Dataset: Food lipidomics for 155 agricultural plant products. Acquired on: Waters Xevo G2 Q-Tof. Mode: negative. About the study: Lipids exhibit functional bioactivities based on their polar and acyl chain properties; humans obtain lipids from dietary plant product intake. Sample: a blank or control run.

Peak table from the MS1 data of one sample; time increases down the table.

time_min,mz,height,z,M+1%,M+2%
11.31,136.050,1.6e2,-,-,-
11.31,124.051,1.0e2,-,-,-
11.31,125.001,3.5e1,-,-,-
11.32,121.942,9.6e1,-,-,-
11.33,195.813,2.4e2,-,-,-
11.33,142.883,3.9e2,-,-,-
11.33,100.936,1.9e2,-,-,-
11.33,122.032,1.3e2,-,-,-
11.33,127.054,2.4e2,-,-,-
11.33,162.895,1.5e2,-,-,-
11.34,226.902,1.4e2,-,-,-
11.34,139.005,1.1e2,-,-,-
11.34,363.942,1.6e2,-,-,-
11.35,130.043,1.1e2,-,-,-
11.35,168.992,9.1e1,-,-,-
11.35,128.036,5.4e1,-,-,-
11.36,320.714,3.7e2,-,-,-
11.36,221.838,2.6e2,-,-,-
11.36,319.227,1.4e2,-,-,-
11.36,122.037,8.5e1,-,-,-
11.36,146.972,1.9e2,-,-,-
11.37,322.714,2.4e2,-,-,-
11.37,139.051,6.3e1,-,-,-
11.37,133.040,1.8e2,-,-,-
11.37,110.038,8.7e1,-,-,-
11.37,428.629,7.2e1,-,-,-
11.38,219.851,2.1e2,-,-,-
11.38,432.626,1.5e2,-,-,-
11.38,145.054,1.2e2,-,-,-
11.38,119.024,1.1e2,-,-,-
11.39,137.029,1.5e2,-,-,-
11.39,430.640,1.4e2,-,-,-
11.39,136.049,9.8e1,-,-,-
11.39,226.897,1.6e2,-,-,-
11.39,127.050,1.5e2,-,-,-
11.39,167.878,8.0e1,-,-,-
11.39,158.982,5.7e1,-,-,-
11.40,134.037,3.4e2,-,-,-
11.40,199.806,1.8e2,-,-,-
11.40,219.843,3.1e2,-,-,-
